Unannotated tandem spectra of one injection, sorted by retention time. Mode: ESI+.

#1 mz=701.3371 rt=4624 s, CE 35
391.3294 81; 467.3718 26; 539.4920 29; 552.5355 100; 553.4708 999; 571.4273 89; 625.5226 59; 683.5712 25

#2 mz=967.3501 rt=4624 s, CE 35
332.8946 269; 337.3311 177; 339.3080 163; 407.3023 212; 408.8944 147; 556.4652 292; 557.3444 553; 558.1576 148; 576.5408 148; 619.5742 255; 621.6071 279; 623.2729 202; 660.5967 222; 705.3942 211; 707.5657 389; 708.3213 213; 709.1850 217; 733.0245 290; 736.6176 284; 781.5932 232; 804.0135 151; 804.8341 333; 827.4720 221; 828.9429 175; 836.6840 196; 838.9180 156; 861.3174 154; 887.4709 216; 907.7221 232; 920.9619 332; 930.7794 185; 932.6180 251; 935.3624 263; 945.6284 331; 948.8599 999; 949.7621 568

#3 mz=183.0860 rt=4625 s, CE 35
69.0017 34; 99.0063 23; 111.0584 32; 123.1031 20; 128.9936 94; 141.9655 61; 147.0508 558; 150.9880 21; 164.9747 999

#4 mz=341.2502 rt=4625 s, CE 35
109.0220 21; 121.0836 31; 135.0437 37; 146.9843 21; 149.1569 22; 217.0844 20; 247.2750 54; 305.3701 32; 323.2885 999

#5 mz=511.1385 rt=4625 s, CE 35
163.1957 90; 187.1664 123; 205.1852 136; 238.7259 102; 281.3371 91; 293.2557 125; 295.3569 216; 297.3338 145; 301.2181 132; 325.3737 106; 339.3847 180; 351.3085 228; 359.2620 106; 375.0825 140; 381.3246 146; 390.8605 147; 405.4434 156; 407.4935 257; 410.4838 101; 411.2629 779; 432.2817 130; 446.9307 101; 448.4435 99; 451.3558 233; 452.5087 184; 465.2114 270; 467.2857 91; 475.2886 223; 479.1063 142; 479.8729 90; 480.8907 135; 483.5211 181; 492.5057 695; 493.4385 999; 501.3223 220; 502.5212 92

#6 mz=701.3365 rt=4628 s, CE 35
391.4001 74; 467.3151 29; 539.4388 46; 552.5880 109; 553.4335 999; 571.4417 103; 625.3909 58

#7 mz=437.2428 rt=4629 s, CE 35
404.4319 61; 405.3123 999; 419.3730 60

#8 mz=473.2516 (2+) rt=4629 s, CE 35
309.2417 32; 375.3842 23; 390.3368 64; 395.6795 21; 396.3515 87; 399.1166 152; 408.2514 69; 426.3466 32; 435.3461 56; 455.3145 86; 464.1779 999; 464.8927 44; 797.7340 27

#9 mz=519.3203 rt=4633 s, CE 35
185.0983 326; 501.4166 999

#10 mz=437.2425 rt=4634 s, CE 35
405.2858 999; 419.3767 37

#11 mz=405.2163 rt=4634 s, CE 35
131.0280 21; 189.0880 60; 223.2576 22; 229.2185 38; 257.1581 127; 265.2996 27; 273.3016 46; 274.2163 34; 275.2689 125; 277.2867 37; 289.1629 27; 291.2856 143; 293.1754 22; 307.3185 77; 309.3082 50; 313.3427 21; 317.1570 92; 335.1693 101; 341.2427 111; 343.3680 28; 345.3555 49; 359.2913 107; 361.4320 21; 369.2445 56; 376.8051 27; 377.4338 254; 387.2509 999

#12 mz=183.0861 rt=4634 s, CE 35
68.9391 37; 99.0115 29; 111.0517 37; 129.0231 114; 141.9108 76; 146.9702 613; 165.0751 999

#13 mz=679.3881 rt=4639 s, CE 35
279.3258 110; 291.1278 78; 327.2260 90; 378.3621 83; 383.0244 90; 391.2009 174; 413.3437 82; 416.0089 77; 457.8688 96; 466.4568 140; 473.4190 328; 475.2823 117; 479.2960 130; 483.7460 190; 507.7615 153; 509.4185 101; 513.5811 119; 517.2838 144; 518.8732 87; 527.4882 89; 529.8257 97; 545.3491 197; 571.7299 75; 581.4136 87; 588.4694 126; 603.6008 139; 604.8470 99; 608.7022 107; 617.6445 85; 619.5767 325; 633.4594 156; 640.3703 122; 647.1259 113; 647.8332 197; 661.2486 999; 661.9420 132

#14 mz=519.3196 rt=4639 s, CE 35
185.0749 312; 501.3804 999

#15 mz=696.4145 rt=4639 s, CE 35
207.2016 218; 240.8503 115; 263.3146 143; 289.1531 159; 337.3717 118; 355.2338 329; 370.9946 162; 375.1503 120; 377.2824 361; 393.2358 125; 403.2776 127; 410.4256 136; 411.3853 171; 440.8124 130; 449.3217 113; 451.4464 325; 452.6726 112; 481.4525 191; 511.8524 184; 517.4645 255; 541.5823 155; 549.4668 244; 550.6993 258; 554.4716 146; 565.5023 215; 616.0169 225; 623.5518 295; 633.6194 611; 635.4174 114; 650.3261 436; 651.6976 373; 659.7855 185; 664.5072 325; 677.4837 980; 678.4234 999; 679.5649 256

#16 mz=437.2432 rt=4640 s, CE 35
405.2749 999; 419.3080 84

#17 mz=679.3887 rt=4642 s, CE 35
339.2311 105; 415.4635 155; 422.4935 113; 435.2586 128; 437.2714 116; 439.4384 174; 441.5083 185; 447.2548 152; 467.2758 223; 473.4802 487; 507.5511 141; 524.0848 172; 531.4457 230; 532.7198 263; 548.7166 108; 578.8543 190; 579.5455 160; 606.7289 383; 612.5281 145; 617.6611 104; 619.7219 305; 632.5353 202; 633.3900 283; 635.3965 110; 645.0365 98; 645.8055 99; 646.7393 171; 647.7834 124; 649.7828 98; 651.6312 266; 657.2568 207; 660.6010 227; 661.4854 999; 663.0310 140; 663.8585 168; 670.2181 162

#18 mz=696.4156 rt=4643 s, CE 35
303.3466 150; 310.2375 83; 319.3914 84; 351.6930 112; 355.1580 193; 398.3438 84; 400.4743 82; 412.1924 84; 423.2368 99; 447.4399 119; 499.5131 166; 503.8195 122; 522.7114 87; 524.0828 126; 534.0992 124; 549.6275 252; 551.5823 198; 573.2593 113; 574.8668 97; 576.6357 105; 590.4636 88; 593.4363 114; 606.6896 212; 609.1136 142; 612.8539 220; 622.2541 113; 634.6722 135; 644.3207 106; 646.6714 84; 649.6129 107; 650.9893 269; 652.6362 288; 664.3091 140; 677.6700 544; 678.6916 999; 679.6932 107

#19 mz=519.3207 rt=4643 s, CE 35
185.0440 267; 501.3991 999

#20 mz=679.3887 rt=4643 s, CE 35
223.0854 106; 321.3289 192; 343.1857 106; 387.1349 176; 401.8362 113; 427.4291 250; 434.4124 103; 473.2506 127; 474.3103 160; 484.1155 116; 489.2693 194; 492.3669 209; 493.4036 114; 503.2604 251; 509.3669 214; 526.4932 122; 551.6520 176; 553.8500 175; 561.8544 169; 578.2607 234; 589.7103 206; 597.7026 100; 598.9421 357; 614.8440 118; 617.5501 131; 619.6177 226; 620.8306 158; 631.0282 124; 635.6360 126; 636.3501 148; 638.8347 151; 648.9272 295; 652.3050 156; 656.9130 246; 661.6984 999; 662.4158 701

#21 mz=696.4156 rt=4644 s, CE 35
245.2098 78; 301.3528 139; 338.3393 97; 347.1647 66; 349.1265 65; 355.0977 63; 390.1841 62; 455.5385 122; 489.1707 102; 493.5902 72; 505.2373 73; 516.5997 161; 517.6089 119; 531.9791 72; 538.2440 109; 545.2222 79; 550.5184 104; 551.4440 117; 567.3576 165; 623.0775 130; 634.3207 69; 636.5209 165; 638.8124 66; 639.5356 98; 650.1733 79; 651.4395 135; 652.6967 98; 653.7477 85; 658.9498 263; 661.1465 81; 661.9965 107; 664.5350 80; 673.6957 106; 678.6481 511; 679.5286 999; 680.4391 109

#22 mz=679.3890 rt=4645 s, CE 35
241.1991 135; 321.2795 141; 325.3676 111; 355.7072 151; 423.3941 102; 449.5308 131; 465.1716 99; 473.1205 160; 473.8187 250; 491.3314 202; 527.3398 203; 546.4421 124; 549.2630 121; 559.2125 106; 560.1619 232; 579.1368 130; 604.1708 156; 605.6376 232; 609.3083 174; 611.3248 101; 611.9539 141; 613.2961 119; 617.3469 182; 619.6237 414; 624.2160 219; 633.3610 253; 635.2997 280; 642.4643 156; 645.2725 274; 647.5921 385; 649.0277 408; 650.1639 150; 660.5285 411; 661.5358 999; 669.9388 154; 675.4014 110

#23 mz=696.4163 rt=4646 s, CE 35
245.1182 564; 280.2698 110; 300.3156 122; 311.2491 132; 337.4122 259; 347.4028 312; 355.3316 289; 387.2425 118; 399.2299 102; 414.2041 172; 425.1678 164; 433.7360 186; 486.6993 132; 488.4981 120; 499.4564 146; 502.3621 112; 516.9964 184; 524.6788 164; 543.5784 130; 547.7145 147; 578.8164 111; 581.6902 117; 602.6164 198; 607.4440 383; 613.7557 207; 621.8792 191; 627.7964 241; 630.4147 252; 634.3327 302; 636.4352 242; 651.6556 233; 654.6065 98; 664.5898 255; 668.1163 163; 677.6591 988; 678.5974 999

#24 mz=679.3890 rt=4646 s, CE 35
284.2555 78; 343.4073 89; 358.2227 105; 384.2899 97; 407.3022 86; 412.3006 95; 415.3760 100; 434.2780 202; 468.4965 114; 475.2548 92; 484.3704 118; 489.5679 163; 508.3886 118; 513.3250 283; 537.9936 109; 541.2184 102; 548.9131 251; 550.2455 84; 558.8878 147; 567.8514 107; 576.5930 267; 578.2543 184; 591.8248 126; 599.3638 118; 620.0612 360; 621.5038 82; 626.4217 94; 629.2708 104; 630.3725 282; 640.4990 156; 643.4427 119; 648.8734 248; 650.3870 97; 652.5748 142; 661.3662 438; 662.5241 999

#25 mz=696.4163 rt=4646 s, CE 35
235.1807 274; 303.1381 193; 325.2765 198; 341.2828 129; 353.0649 133; 355.4006 344; 356.2724 128; 408.5009 127; 455.2485 117; 459.2933 182; 496.2914 178; 499.2849 132; 516.4338 411; 517.4714 215; 539.5405 136; 543.5903 173; 546.2278 138; 549.2521 132; 550.6251 157; 551.7432 120; 553.7576 187; 601.2485 282; 623.3744 206; 632.4608 215; 635.7127 225; 637.9002 180; 645.0059 118; 652.6121 254; 653.5767 133; 655.7674 169; 660.8036 127; 665.4902 233; 678.6777 682; 679.4919 999; 680.3997 143; 683.5016 181

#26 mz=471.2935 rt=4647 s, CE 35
161.1444 38; 175.1423 39; 183.1439 44; 188.9695 31; 201.1623 45; 215.1236 54; 217.1962 211; 218.0271 57; 219.2108 42; 227.2221 44; 231.2187 46; 233.1136 48; 239.1815 32; 259.2778 49; 265.2998 52; 277.2169 57; 279.2434 36; 283.2695 38; 289.3136 58; 291.3306 32; 297.1955 135; 309.2275 999; 315.2669 39; 325.2587 125; 337.3273 47; 343.3622 131; 351.4002 35; 361.4076 65; 379.3307 48; 393.3544 35; 399.3600 78; 405.3524 34; 417.3608 316; 430.1369 91; 435.4693 304; 453.3554 533

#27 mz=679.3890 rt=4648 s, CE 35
254.2080 147; 336.6976 306; 337.3823 167; 347.3026 131; 377.3596 199; 436.4233 360; 439.9965 300; 450.5382 251; 451.5132 173; 483.4631 266; 497.3025 170; 507.6036 145; 508.5957 178; 523.5590 146; 543.2302 264; 543.8530 172; 547.3394 138; 558.8228 177; 562.0862 154; 579.4030 314; 585.8170 191; 594.0312 311; 599.3790 173; 614.7571 164; 617.6740 159; 620.4457 151; 621.7639 360; 624.7672 141; 636.8326 434; 647.4387 348; 650.4998 376; 651.3004 174; 661.4031 695; 662.3304 999; 663.2491 201; 671.4936 166

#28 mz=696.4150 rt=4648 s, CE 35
235.2701 277; 239.1300 85; 246.1872 83; 269.3187 164; 337.2623 99; 355.2482 445; 379.3470 173; 389.4316 88; 451.0947 130; 452.4742 80; 455.4656 152; 463.7500 106; 483.4075 130; 495.4853 80; 505.5458 86; 507.1228 91; 511.7134 101; 515.4913 85; 516.8102 160; 524.0246 113; 536.7635 89; 549.6118 85; 611.8613 98; 616.1266 132; 623.7151 129; 633.3126 101; 636.8350 126; 637.5114 113; 649.5198 86; 653.2676 402; 661.4971 126; 673.5297 137; 678.6484 999; 679.6465 487; 683.4805 115; 688.3076 253

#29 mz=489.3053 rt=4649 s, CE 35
181.0354 46; 217.2382 109; 236.2413 43; 266.2167 262; 271.2758 114; 281.1702 999; 297.1794 50; 319.1708 40; 339.2094 47; 341.9922 54; 344.3792 53; 359.2350 376; 359.8492 99; 390.3073 65; 393.4650 55; 394.1536 40; 397.2429 125; 407.0289 102; 414.2873 67; 416.4483 79; 417.3087 108; 418.6638 49; 427.5020 48; 429.4134 53; 431.3312 84; 441.4774 66; 443.2684 73; 444.1460 91; 445.2693 132; 452.7918 43; 453.4173 58; 461.8141 66; 470.7678 367; 471.4058 639; 474.0833 79; 479.7475 72

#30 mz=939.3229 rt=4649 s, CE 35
412.1944 172; 445.0965 231; 446.2446 259; 465.2769 143; 477.3826 128; 518.2432 238; 520.9930 133; 532.5466 204; 541.5662 233; 641.4995 213; 678.9399 294; 679.6484 497; 695.6155 169; 704.2120 298; 733.8881 429; 750.7066 128; 754.5535 289; 765.4271 400; 772.5289 302; 776.1949 139; 786.3542 509; 800.0193 869; 808.1037 582; 809.0301 281; 810.1973 588; 830.9040 335; 840.8425 267; 849.6533 254; 862.5676 189; 865.7556 246; 894.7149 138; 903.4653 135; 906.2542 160; 920.3448 999; 921.0414 304; 921.6590 201

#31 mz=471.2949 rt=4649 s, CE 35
161.0592 35; 182.9370 42; 201.1130 39; 215.2390 42; 217.1819 196; 217.9978 35; 219.1532 41; 227.1268 37; 233.2187 55; 235.2307 166; 245.2249 34; 259.1346 61; 271.2355 44; 277.2219 55; 279.1800 36; 289.2958 38; 297.1549 134; 301.2969 38; 305.2577 36; 307.3077 78; 309.2783 999; 315.3937 38; 319.3378 48; 325.3479 116; 337.3661 47; 343.4115 96; 351.2513 46; 361.3464 53; 379.3486 88; 395.3026 52; 399.3802 67; 417.4471 298; 430.1816 91; 435.3418 226; 452.6502 118; 453.4102 380

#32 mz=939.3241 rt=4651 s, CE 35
415.7668 359; 438.3306 459; 448.5269 365; 497.4272 357; 587.1160 260; 613.7147 281; 652.3502 333; 655.0992 343; 662.0837 371; 679.8544 595; 705.5269 281; 733.6655 539; 767.5403 237; 772.2042 230; 790.5862 772; 798.9511 251; 800.2262 216; 809.7002 418; 818.1292 237; 819.3859 736; 827.8170 217; 833.5433 281; 837.7172 253; 843.5903 469; 850.5284 574; 857.5161 276; 858.3557 329; 864.4734 311; 874.4503 290; 893.3087 280; 894.7498 250; 896.7332 276; 903.6703 244; 907.3447 320; 920.7401 999; 921.5099 417

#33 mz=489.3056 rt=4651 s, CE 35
247.2944 39; 265.2021 39; 266.1350 73; 269.2114 54; 270.3259 56; 281.2223 999; 287.1524 60; 291.2470 78; 303.7167 69; 307.1040 35; 318.3116 36; 323.1931 36; 331.2816 33; 332.1875 40; 347.3208 35; 359.3646 106; 360.0975 65; 369.2260 145; 401.3993 31; 407.4166 29; 429.2232 160; 435.3927 31; 437.7212 30; 440.7896 67; 443.2763 48; 444.4411 57; 445.3387 224; 447.2089 87; 453.0463 106; 456.9788 82; 462.3886 52; 466.2280 56; 470.6743 109; 471.4854 526; 477.5532 33; 480.3399 177

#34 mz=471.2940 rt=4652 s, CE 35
147.0582 41; 149.0470 40; 175.0018 48; 183.2128 40; 201.1019 62; 215.1644 55; 217.1547 204; 233.1266 51; 235.2877 202; 259.2678 57; 277.2357 42; 279.3063 35; 283.2284 34; 289.3588 48; 293.2954 34; 297.1386 95; 301.2423 55; 307.3103 75; 309.2239 999; 315.2827 46; 319.3831 38; 325.3216 92; 343.3032 151; 351.4285 57; 361.2810 87; 379.2592 74; 393.1328 45; 395.3816 61; 417.3668 288; 429.4529 45; 430.1835 98; 435.4231 294; 439.3210 35; 447.4798 41; 452.3817 93; 453.4252 486

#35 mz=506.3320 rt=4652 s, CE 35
222.9892 129; 229.1054 251; 297.1525 158; 324.3055 116; 327.0890 400; 329.3548 235; 331.2447 111; 333.2715 157; 357.4170 149; 359.1443 123; 362.9875 136; 366.7528 207; 375.0490 304; 397.6777 150; 416.1260 171; 418.7765 214; 422.3389 122; 424.4993 197; 425.8737 125; 430.3242 150; 432.2880 158; 436.2907 213; 443.3058 181; 445.5417 397; 448.4742 167; 459.9457 185; 468.9564 159; 471.2959 999; 472.0686 243; 479.0561 119; 484.0193 355; 484.7707 135; 487.3713 113; 488.4363 877; 489.3640 213; 497.3201 581

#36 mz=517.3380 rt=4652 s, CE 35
180.9272 147; 235.2332 77; 297.9742 72; 309.1290 79; 319.3408 73; 323.1165 133; 343.4023 129; 353.2490 100; 355.4320 179; 357.1546 124; 359.1652 307; 359.7855 219; 363.1686 93; 371.4139 327; 373.2597 80; 382.3293 83; 401.2542 198; 425.2444 81; 427.3297 114; 428.2376 231; 434.7965 104; 441.3461 155; 443.1813 143; 445.5301 136; 447.5430 79; 449.2522 221; 453.2250 92; 457.2177 100; 473.2203 148; 476.4218 69; 481.2071 67; 485.3242 291; 485.9716 71; 499.2952 999; 499.9541 300; 502.1227 136

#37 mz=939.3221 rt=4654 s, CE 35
308.0872 339; 343.1323 435; 445.4219 551; 451.4058 389; 485.1915 294; 507.3970 364; 525.5076 354; 556.2103 549; 591.0435 630; 592.4548 272; 596.0948 600; 612.3519 354; 627.5071 429; 660.4621 936; 665.3400 352; 708.6133 394; 717.4247 440; 733.3951 517; 766.8873 637; 791.6508 947; 800.0388 343; 808.3019 885; 809.6823 301; 817.7159 343; 867.6292 466; 874.3238 405; 876.6133 836; 878.6758 472; 880.1821 430; 881.8762 353; 893.0969 999; 894.7164 486; 902.7842 466; 920.4786 815; 924.4404 398; 932.8018 366

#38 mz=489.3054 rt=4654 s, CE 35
196.9557 67; 209.0414 102; 249.2813 77; 263.2403 106; 266.0806 201; 267.0551 68; 281.2417 813; 291.0828 120; 297.0597 84; 315.2062 92; 337.0427 98; 359.2695 390; 364.0764 72; 373.2239 95; 377.2361 63; 383.4387 61; 387.3030 107; 393.0838 83; 401.1284 71; 414.0526 119; 429.2235 145; 435.3161 61; 445.4279 159; 446.3539 65; 450.1554 84; 452.6802 136; 455.2344 122; 457.6609 80; 461.9282 75; 465.8853 103; 467.4925 92; 468.5269 73; 470.8156 581; 471.4426 999; 472.4544 241; 480.0780 306

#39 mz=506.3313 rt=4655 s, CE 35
161.1698 145; 211.0641 74; 229.0942 175; 262.9780 70; 298.1187 198; 305.7647 88; 328.2803 70; 329.2020 135; 331.3456 143; 333.2822 75; 340.1562 115; 342.9480 244; 346.3181 134; 359.2974 173; 375.4258 147; 376.2734 84; 391.3275 93; 406.3969 117; 408.0297 136; 410.4592 95; 418.3590 86; 419.8369 122; 446.4379 82; 454.4910 91; 465.1273 97; 471.3323 668; 474.2958 99; 475.6807 271; 478.4977 106; 479.2978 90; 484.4337 108; 487.4578 138; 488.5148 999; 497.4364 230; 498.0897 88; 500.2496 148

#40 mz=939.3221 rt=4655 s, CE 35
407.2779 355; 419.1236 318; 425.3423 311; 471.4583 381; 525.2865 327; 529.6486 241; 549.2790 396; 558.5421 319; 594.6417 506; 621.2488 522; 629.5782 682; 635.3162 663; 663.0093 437; 691.7104 283; 692.3625 339; 705.9497 549; 710.6285 262; 715.3118 441; 750.2614 672; 753.5292 290; 756.2706 290; 776.4464 234; 791.5831 298; 796.9944 547; 800.9395 382; 801.5453 274; 808.9717 447; 810.4342 271; 819.1194 251; 822.9348 343; 881.0145 250; 892.1422 343; 907.6451 544; 913.0207 336; 921.8288 999; 922.6768 582

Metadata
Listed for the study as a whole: Petroselinum crispum, blank sample
Acquired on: LTQ-FT (Thermo Fisher Scientific)
Run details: tissue: root; treatment: cultivation shelf grown, 15N labeled; organism: Petroselinum crispum; cultivar: Paramount
Study: LC-MS analysis of parsley
